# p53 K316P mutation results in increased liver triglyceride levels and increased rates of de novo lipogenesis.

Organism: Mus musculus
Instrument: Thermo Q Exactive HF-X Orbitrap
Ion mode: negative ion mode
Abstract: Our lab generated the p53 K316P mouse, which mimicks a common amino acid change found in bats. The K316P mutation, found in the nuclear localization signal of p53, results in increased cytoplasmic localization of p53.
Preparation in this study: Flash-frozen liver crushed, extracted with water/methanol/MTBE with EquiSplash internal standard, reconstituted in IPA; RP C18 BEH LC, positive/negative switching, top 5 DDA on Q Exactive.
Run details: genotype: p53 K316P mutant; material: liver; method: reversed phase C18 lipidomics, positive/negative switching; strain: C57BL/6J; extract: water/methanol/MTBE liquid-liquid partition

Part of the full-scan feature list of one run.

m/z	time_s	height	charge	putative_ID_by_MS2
1572.1021	598	4.3e6	1
797.5362	598	4.1e6	-
850.5613	598	2.9e6	-
1529.0466	598	1.6e6	-
861.5510	599	9.4e7	1
852.5772	599	4.1e7	1
790.5399	599	1.3e7	1
792.5564	599	1.3e7	1	C45H80NO8P [M-H]-
1619.1094	599	3.7e6	1
1636.1537	599	2.0e6	1
1602.0712	599	1.1e6	-
1568.0923	600	2.9e6	1
1618.1043	600	2.0e6	-
818.5729	600	1.3e6	-
828.5776	602	2.1e8	1
810.5306	602	1.4e8	1	C44H77NO10P-
768.5562	602	6.8e7	1	C43H80NO8P [M-H]-
746.5143	602	3.6e7	-
1612.1532	602	8.1e6	1
794.5712	602	7.7e6	1
1594.1056	602	6.7e6	1
1531.0917	602	3.3e6	-
689.5613	602	3.0e6	1
896.5646	602	2.5e6	1
1498.0864	603	2.6e7	1
854.5921	603	2.4e7	1
1430.0243	603	1.7e7	1	C78H147N2O16P2-
776.5237	603	1.4e7	1
772.5300	603	8.6e6	-
1472.0696	603	5.8e6	1
749.5816	603	4.6e6	-
1454.0225	603	2.1e6	1
714.5091	604	3.6e8	1
1456.0392	604	1.8e7	1
723.4981	604	1.6e7	1	PA 38:4, C41H73O8P [M-H]-
1525.1044	604	1.1e7	1
575.5394	604	8.9e6	1
529.5338	604	7.3e6	1
797.6062	604	7.3e6	1
1480.0380	604	4.3e6	1
1510.0874	604	3.6e6	1
279.2331	604	3.1e6	1
1527.0406	604	3.0e6	1
837.5476	604	2.0e6	-
866.5933	604	1.8e6	-
1489.0465	604	1.6e6	1
740.5249	606	2.3e8	1	PE 36:3, C41H76NO8P [M-H]-
773.5350	606	4.3e7	1
840.5772	606	2.5e7	1
780.5564	606	8.2e6	1
1482.0521	606	7.0e6	1	C82H151N2O16P2-
790.5628	606	5.7e6	1
782.4974	606	4.9e6	1
808.5131	606	4.2e6	1	C42H76NNaO10P-
1536.1007	606	3.5e6	1
730.5407	606	2.9e6	1
265.1480	606	2.8e6	-
1552.0536	606	2.2e6	1
565.5104	606	1.8e6	-
1487.0903	606	1.7e6	-
1607.1078	606	1.1e6	-
1566.0721	606	1.0e6	-
1507.0596	607	2.2e6	-
911.5669	608	9.7e6	1	PI 40:5, C49H85O13P [M-H]-
1530.0570	608	1.3e6	-
887.5669	609	1.5e8	1	PI 38:3, C47H85O13P [M-H]-
955.5556	609	1.4e6	-
761.5828	609	1.3e6	-
838.5979	611	1.3e7	1
812.5828	611	1.1e7	1
778.5770	611	4.5e6	1
752.5615	611	3.4e6	1
899.5669	612	1.1e7	1	PI 39:4, C48H85O13P [M-H]-
904.6088	612	8.9e6	1
1598.1174	612	6.5e6	1
1662.1724	612	3.7e6	1
1644.1247	612	3.6e6	1
1721.1619	612	3.5e6	1
844.5903	612	3.2e6	1
787.5340	612	2.0e6	-
843.5955	612	1.5e6	-
1636.1527	612	1.4e6	-
878.5932	613	4.7e8	1
818.5722	613	1.5e8	1	C47H82NO8P [M-H]-
1712.1866	613	4.0e7	1
756.5563	613	9.8e6	1	C42H79NO8P-
1574.1174	613	6.4e6	1
1650.1715	613	4.9e6	1
946.5804	613	4.6e6	1
1688.1858	613	3.4e6	1
868.5631	613	2.9e6	1
1624.1319	613	2.7e6	1
1780.1734	613	1.6e6	1
816.5780	614	2.8e7	1	C44H83NO10P-
895.5838	614	1.7e6	-
766.5384	616	2.6e7	1
709.5527	616	1.4e7	1
1556.1082	616	8.5e6	1
1582.1203	616	2.8e6	1
1543.1466	616	2.2e6	1
722.5140	617	1.2e8	1
752.5245	617	4.3e7	1	C42H76NO8P [M-H]-
1586.1188	617	3.7e6	1
778.5382	617	2.9e6	1
1446.0338	617	2.2e6	1
1452.8578	617	1.4e6	1
799.5508	617	1.4e6	1
1506.0861	617	1.3e6	1
1472.0488	617	1.2e6	-
748.5297	618	4.5e7	1
786.5307	618	4.0e6	-	C42H77NO10P-
790.5012	618	2.8e6	1
1476.0451	618	1.8e6	-
761.5357	618	1.6e6	-
1532.1024	618	1.2e6	1
788.5821	620	3.4e6	1
814.5973	620	1.7e6	-
728.5609	620	1.4e6	1
913.5827	621	1.3e7	1	PI 40:4, C49H87O13P [M-H]-
1427.8465	621	1.4e6	-
836.5447	622	4.9e6	1
872.6041	622	1.7e6	-
678.9789	622	1.7e6	-
824.5465	622	1.2e6	-
887.5667	624	2.3e7	-	PI 38:3, C47H85O13P [M-H]-
816.5556	624	1.8e7	1	PE 42:7, C47H80NO8P [M-H]-
858.5285	624	6.6e6	1
1625.1383	624	2.0e6	-
898.6205	624	1.1e6	-
776.5575	624	1.1e6	-
790.5408	625	5.6e8	1
1582.0863	625	1.9e7	1
1524.1017	625	1.6e7	1
1626.1490	625	3.9e6	1
790.1365	625	3.5e6	-
327.2330	625	2.0e6	-
1669.1229	625	1.7e6	-
778.5618	626	9.6e7	1
1600.1326	626	6.5e7	1
718.5402	626	4.3e7	1
1550.1173	626	3.4e7	1
1588.1534	626	2.1e7	1
881.6113	626	1.0e7	1
820.5872	626	7.4e6	1
218.7160	626	3.3e6	-
1512.1235	626	3.1e6	1
480.3096	626	2.0e6	-
854.5928	627	6.8e8	1
794.5719	627	2.4e8	1
1664.1858	627	6.5e7	1
1538.1380	627	1.4e7	1
728.5240	627	4.0e6	1	PE 35:2, C40H76NO8P [M-H]-
1690.2000	627	3.6e6	1
804.5772	629	4.1e8	1
744.5560	629	1.6e8	1
1614.1690	629	9.4e7	1
1564.1537	629	3.5e7	1
854.1351	629	3.6e6	-
698.5132	629	3.4e6	-	C39H74NO7P [M-H]-
844.5635	629	2.5e6	-
804.1598	629	2.2e6	-
281.2485	629	1.8e6	-
1682.1557	629	1.8e6	-
804.9765	629	1.7e6	-
723.4954	629	1.3e6	-
922.5802	630	2.7e6	1
582.5105	631	4.2e6	-
536.5055	631	4.0e6	-	C34H66NO3-
872.5637	631	2.1e6	-
775.5981	633	1.8e7	1	SM 36:1;O2, C41H83N2O6P [M+HCOO]-
715.5768	633	1.2e7	1
1640.1862	634	1.3e7	1
913.5829	634	1.1e7	1	PI 40:4, C49H87O13P [M-H]-
1591.1712	634	1.1e7	1
748.5298	634	6.2e6	1
541.0858	634	1.4e6	-
770.5719	635	3.1e8	1
1616.1855	635	1.3e8	1
898.5817	635	5.2e6	1
892.6078	635	3.5e6	1	C50H87NO10P-
820.5615	635	3.1e6	-
810.5678	635	3.0e6	-
279.2329	635	2.8e6	-
257.0212	635	1.1e6	-
830.5935	636	8.6e8	1
1552.1333	638	1.7e8	1
1576.1327	638	5.0e6	1
1502.1187	638	2.3e6	1
839.5645	638	2.0e6	-
1621.1204	638	1.2e6	-
792.5557	639	3.8e7	1
1560.1002	639	9.0e6	1
218.7206	639	3.9e6	-
1527.1204	639	3.9e6	-
766.5406	640	1.8e9	1
1534.0866	640	2.4e8	1
303.2331	640	8.1e6	1
766.1421	640	7.8e6	-
1484.0714	640	7.1e6	1
480.3099	640	4.2e6	1
283.2643	640	3.7e6	-
736.5294	640	2.2e6	-
716.5248	642	2.3e7	1	PE 34:1, C39H76NO8P [M-H]-
1556.0595	642	5.8e6	1
834.5283	643	1.3e7	1
1602.1487	643	5.3e6	-
880.6090	644	2.1e7	1
581.5269	644	1.5e7	1
820.5883	644	6.4e6	1
838.5613	644	3.8e6	-
1604.1594	644	3.4e6	1
535.5211	644	2.5e6	-
802.5620	644	2.5e6	-	C43H81NO10P-
801.5656	644	1.8e6	-
856.6091	645	1.5e8	1
796.5878	645	4.5e7	1	C45H84NO8P [M-H]-
1578.1486	645	1.9e7	1
1668.2185	645	5.2e6	1
1642.2047	645	2.9e6	1
924.5973	645	2.0e6	1
1542.0890	645	1.4e6	-
774.5458	647	3.3e7	1
1555.1524	647	2.2e7	1
1562.1499	647	1.9e6	1
1622.1356	647	1.3e6	1
838.5992	647	1.2e6	-
742.5410	648	5.3e8	1
750.5456	648	3.5e7	1
1486.0871	648	3.0e7	1
1510.0857	648	1.6e7	1
1528.1342	648	5.7e6	1
808.5876	648	4.3e6	1	C46H83NO8P-
1494.0916	648	4.3e6	1
1518.0876	648	3.8e6	1
1566.1489	648	3.5e6	1
742.9089	648	3.4e6	1
889.5819	648	1.7e6	1
868.6088	649	1.5e7	1	C48H87NO10P-
810.5292	649	1.3e7	1
818.5950	649	7.4e6	1
1508.0692	649	3.3e6	1
1532.0650	649	2.4e6	1
758.5715	649	2.4e6	-
1542.1576	649	1.6e6	-
1517.1441	649	1.5e6	-
762.5665	649	1.4e6	1
777.6126	649	1.3e6	-
717.5934	649	1.1e6	-
732.5570	649	1.1e6	-
915.5989	651	1.6e6	1
804.5785	652	2.8e6	1
1524.1017	652	1.1e6	-
790.5980	653	1.4e7	1
730.5757	653	5.0e6	1
778.5724	653	3.6e6	1
792.5566	655	3.9e7	1	PE 40:5, C45H80NO8P [M-H]-
1480.8915	655	1.4e7	1
764.5829	655	9.4e6	1
788.5468	655	4.1e6	1
704.5613	655	4.0e6	1	C39H79NO7P-
840.6140	655	4.0e6	1
789.6139	655	2.2e6	-
860.5440	655	1.8e6	1
729.5931	655	1.5e6	-
257.0215	655	1.2e6	-
906.6249	656	1.2e7	1
768.5564	657	1.1e8	1	PE 38:3, C43H80NO8P [M-H]-
844.6093	657	2.7e7	1
882.6248	657	1.2e7	1
784.5881	657	8.3e6	1
836.5442	657	4.9e6	1
822.6039	657	3.9e6	1	C47H86NO8P [M-H]-
1538.1191	657	2.6e6	-
1568.1652	657	2.3e6	-
1606.1773	657	1.4e6	1
1560.0990	657	1.3e6	1
1454.8759	659	3.5e7	1
1261.8165	659	2.1e6	1
1277.8115	659	1.5e6	1
1550.1163	659	1.3e6	1
780.5562	660	4.5e7	1
776.5609	660	1.5e7	1
1520.1062	660	2.6e6	1
730.5408	660	1.9e6	1	PE 35:1, C40H78NO8P [M-H]-
848.5446	660	1.8e6	1
1532.1082	660	1.7e6	1
1525.0875	660	1.3e6	-
750.5457	661	9.7e7	1
818.5332	661	4.8e6	1	C44H78NNaO9P-
1251.7962	661	2.5e6	1
1502.0963	661	1.9e6	1
816.6140	663	3.3e6	1
1235.8011	663	2.9e6	1
756.5928	663	1.3e6	1
674.5145	663	1.1e6	-
700.5300	664	9.5e6	1	C39H76NO7P [M-H]-
908.6392	665	2.3e6	1
818.5720	667	1.9e7	1	PE 42:6, C47H82NO8P [M-H]-
753.5641	667	5.8e6	1
870.6248	667	2.1e6	-
779.5797	667	1.8e6	-
1606.1769	667	1.1e6	1
794.5720	668	5.4e7	1
882.6242	668	2.9e7	1
746.5719	668	1.7e7	1
756.5561	668	9.5e6	1	PE 37:2, C42H80NO8P [M-H]-
822.6065	668	8.1e6	1
1582.1794	668	3.4e6	1
702.5443	668	2.2e6	1
862.5590	668	1.9e6	-
1556.1623	668	1.7e6	1
1554.1503	668	1.1e6	1
832.6091	669	1.6e8	1
772.5875	669	6.3e7	1
806.5932	669	4.4e7	1
1620.2158	669	8.4e6	1
726.5457	669	7.5e6	1
1594.2003	669	4.1e6	1
900.5956	669	4.0e6	1
1670.2334	669	2.4e6	1
1688.2053	669	1.2e6	1
770.6279	670	8.7e6	1
1185.7369	670	3.2e6	1
1617.2535	670	2.5e6	1
1646.2293	670	1.3e6	1
849.5966	670	1.1e6	1
1643.2731	672	2.4e6	1
855.6621	673	4.1e7	1
803.6306	674	3.7e7	1	SM 38:1;O2, C43H87N2O6P [M+HCOO]-
795.6408	674	2.6e7	1
743.6092	674	2.5e7	1
923.6491	674	2.3e6	1
1614.2966	674	1.7e6	1
871.6182	674	1.5e6	-
1669.2877	674	1.2e6	1
812.5840	674	1.1e6	1
858.6253	676	4.8e7	1	PC 38:2, C46H88NO8P [M+HCOO]-
829.6462	676	2.8e7	1	SM 40:2;O2, C45H89N2O6P [M+HCOO]-
769.6244	676	1.7e7	-
798.6042	676	1.5e7	1	C45H86NO8P [M-H]-
728.5618	676	1.0e7	1
1468.8920	676	6.3e6	1
776.5621	676	4.0e6	1
926.6123	676	1.5e6	1
610.5427	676	1.3e6	1
897.6333	676	1.2e6	1
820.5856	677	3.5e6	1	PE 42:5, C47H84NO8P [M-H]-
782.5719	677	1.1e6	1
1608.1953	678	1.4e6	1
1579.2184	678	1.1e6	1
794.5725	680	6.0e7	1	PE 40:4, C45H82NO8P [M-H]-
862.5599	680	4.0e6	1
718.5408	680	2.6e6	1	C39H77NO8P-
764.5618	680	1.3e6	1
892.6455	680	1.1e6	1
1540.1332	680	1.1e6	1
744.5568	681	3.6e7	1
812.5442	681	2.7e6	1
826.6440	681	1.8e6	1
780.6378	681	1.7e6	1
828.5914	682	1.1e6	1
852.6587	684	1.6e6	1
806.6523	684	1.4e6	1
802.5782	685	8.4e6	1
884.6407	685	3.5e6	1
754.6215	685	3.4e6	1
800.6279	685	3.4e6	1
790.5983	685	1.8e6	1
770.5725	686	1.9e7	1
875.6883	686	2.6e6	1
838.5610	686	2.0e6	1	C44H82NNaO10P-
815.6668	686	1.6e6	1
910.6564	686	1.1e6	-
778.5777	688	2.5e7	1
609.5590	688	1.4e7	1
599.5301	688	3.0e6	1
846.6249	688	2.4e6	1
563.5532	688	2.2e6	1	C36H71N2O2-
846.5654	688	1.8e6	1	C46H82NNaO9P-
843.6618	689	2.0e7	1	SM 41:2;O2, C46H91N2O6P [M+HCOO]-
783.6402	689	1.1e7	1
911.6511	689	1.7e6	1
857.6757	689	1.2e6	1
849.6717	690	2.4e6	1
789.6513	690	1.6e6	1
805.6452	690	1.2e6	-
1482.9067	692	2.2e7	1
804.5938	692	4.9e6	1
868.6457	692	1.7e6	1
817.6459	693	2.5e7	1	SM 39:1;O2, C44H89N2O6P [M+HCOO]-
757.6241	693	1.7e7	1
792.6143	693	3.0e6	1
885.6329	693	2.2e6	1
781.5961	693	2.2e6	1
732.5925	693	1.4e6	1	C41H84NO7P [M-H]-
1550.8934	693	1.1e6	1
1279.8272	695	2.4e6	1
1147.7845	695	1.4e6	1
1187.7523	695	1.1e6	1
1263.8330	696	3.0e6	1
